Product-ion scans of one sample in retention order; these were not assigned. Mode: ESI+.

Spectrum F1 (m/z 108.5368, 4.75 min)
# main peaks [over 25%]
86.9898, 88.1116, 97.0300, 99.0072

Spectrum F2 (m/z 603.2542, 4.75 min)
# main peaks [over 25%]
192.9857, 261.1116, 365.1357, 366.1439, 435.0776, 522.6621, 544.2120, 551.1810, 558.7640
# other peaks [up to 25%]
161.9980

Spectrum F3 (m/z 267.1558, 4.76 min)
# main peaks [over 25%]
97.1014, 99.0428, 151.0794, 186.1135, 197.0125, 224.0420, 249.1492, 251.1907, 257.0986, 265.1399

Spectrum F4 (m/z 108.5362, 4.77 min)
# main peaks [over 25%]
78.0019, 95.0300, 97.9890
# other peaks [up to 25%]
90.9086

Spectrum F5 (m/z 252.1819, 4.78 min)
# main peaks [over 25%]
110.0408, 165.1380, 171.0722, 172.0971, 183.0684, 195.0405, 195.1294, 200.0536, 207.0283, 211.0700

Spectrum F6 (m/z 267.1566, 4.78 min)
# main peaks [over 25%]
95.1192, 109.1043, 164.1230, 172.1009, 172.9391, 173.1065, 181.0029, 213.1316, 267.1570
# other peaks [up to 25%]
202.1206

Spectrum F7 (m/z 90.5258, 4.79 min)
# main peaks [over 25%]
79.0168, 88.0243
# other peaks [up to 25%]
87.9661, 88.1098

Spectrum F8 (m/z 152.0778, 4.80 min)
# main peaks [over 25%]
108.0388, 110.0123, 118.0549, 120.0580, 129.0648, 130.0492, 138.0232, 138.0451, 138.0691, 150.0729

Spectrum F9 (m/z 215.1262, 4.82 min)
# main peaks [over 25%]
107.0457, 125.1000, 149.9380, 151.9753, 171.0437, 175.0662, 180.0040, 183.0927, 183.1412, 192.9931

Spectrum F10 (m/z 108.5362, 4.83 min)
# main peaks [over 25%]
77.9931, 96.0075, 97.0271
# other peaks [up to 25%]
97.9045

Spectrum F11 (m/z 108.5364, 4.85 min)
# main peaks [over 25%]
92.8794, 96.0075, 97.0256, 98.0107
# other peaks [up to 25%]
106.0401

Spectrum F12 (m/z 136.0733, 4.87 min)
# main peaks [over 25%]
136.0750
# other peaks [up to 25%]
116.0031, 124.0438, 125.1156, 129.9994

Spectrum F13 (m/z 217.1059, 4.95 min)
# main peaks [over 25%]
105.0325, 156.9790, 160.9888, 172.0905, 176.9626, 189.0918, 194.9850, 196.0581, 206.1368, 217.1045

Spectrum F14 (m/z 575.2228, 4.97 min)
# main peaks [over 25%]
261.1104, 262.1141, 319.9761, 337.1063, 338.1195, 365.1404, 405.6551
# other peaks [up to 25%]
201.1434, 377.9774, 481.3761

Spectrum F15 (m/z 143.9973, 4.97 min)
# main peaks [over 25%]
84.9601, 97.1003, 97.9870, 103.9539, 104.0057, 110.9729, 112.0247, 125.9843, 127.0735, 128.0683

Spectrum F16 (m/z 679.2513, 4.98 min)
# main peaks [over 25%]
337.1034, 365.1361
# other peaks [up to 25%]
297.8463, 338.1090, 365.2000, 366.1399, 407.7242, 419.0995, 600.0879, 620.0493

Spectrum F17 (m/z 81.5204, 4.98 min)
# main peaks [over 25%]
79.0169

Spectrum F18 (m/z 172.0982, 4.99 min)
# main peaks [over 25%]
93.0672, 105.0270, 107.0848, 109.1001, 114.0917, 122.0215, 124.0260, 125.0933, 131.9300, 155.1091

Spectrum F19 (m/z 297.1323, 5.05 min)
# main peaks [over 25%]
105.0337, 175.0425, 211.0585, 216.1114, 225.1118, 230.0305, 249.0088, 257.2561, 260.0817, 297.1355

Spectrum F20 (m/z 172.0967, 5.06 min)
# main peaks [over 25%]
79.0573, 101.0974, 104.0168, 111.0149, 114.0918, 132.0064, 136.9354, 137.0960, 150.0598, 168.0484

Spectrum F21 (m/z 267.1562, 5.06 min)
# main peaks [over 25%]
98.9716, 99.0429, 107.0334, 135.1267, 199.0567, 201.9310, 225.9897, 230.1150, 265.1627, 267.1592

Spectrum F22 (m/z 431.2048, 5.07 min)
# main peaks [over 25%]
87.0473, 88.0798, 111.0470, 133.0645, 147.0680, 163.0778, 202.1088, 297.1342, 298.2785, 334.0945

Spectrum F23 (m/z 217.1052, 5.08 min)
# main peaks [over 25%]
121.0023, 151.9751, 175.1028, 177.0684, 186.1153, 190.1403, 195.0441, 197.0112, 202.0947, 217.1054

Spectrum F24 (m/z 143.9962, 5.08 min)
# main peaks [over 25%]
84.9595, 101.9507, 103.9551, 104.0147, 122.0192, 125.9888, 131.9606, 135.0781, 136.0503, 143.9992

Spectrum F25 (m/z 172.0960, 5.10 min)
# main peaks [over 25%]
105.0676, 114.0953, 130.9985, 131.9282, 133.0155, 137.8838, 147.0378, 153.1267, 155.1043, 172.0964

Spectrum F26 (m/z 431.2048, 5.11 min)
# main peaks [over 25%]
133.0651, 147.0619, 163.1132, 248.0931, 251.1590, 321.1256, 327.1103, 341.0494, 413.6909, 429.3320

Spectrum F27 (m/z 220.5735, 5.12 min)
# main peaks [over 25%]
96.9995, 105.0330, 160.9898, 163.0727, 171.0487, 176.1409, 178.0433, 178.1122, 200.9516, 209.0634

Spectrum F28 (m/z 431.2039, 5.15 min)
# main peaks [over 25%]
111.0429, 133.0678, 134.0656, 186.1154, 225.0431, 297.1524, 306.0894, 313.2018, 389.0778, 409.0375

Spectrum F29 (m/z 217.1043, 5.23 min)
# main peaks [over 25%]
101.0814, 105.0340, 106.0278, 133.9667, 165.0643, 177.0818, 178.9982, 195.0485, 204.0526, 217.1055

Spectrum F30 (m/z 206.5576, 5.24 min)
# main peaks [over 25%]
105.0323, 116.9709, 125.9912, 141.9739, 166.1031, 174.0760, 176.0489, 189.0428, 195.0445, 204.0471

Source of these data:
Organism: Homo sapiens
Acquired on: maXis (Bruker Daltonics maXis series)
Preparation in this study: Stool swab extraction in 96-well plates; C18 reversed-phase LC-MS/MS, positive mode, maXis QTOF.
Sample: material: human stool
Project: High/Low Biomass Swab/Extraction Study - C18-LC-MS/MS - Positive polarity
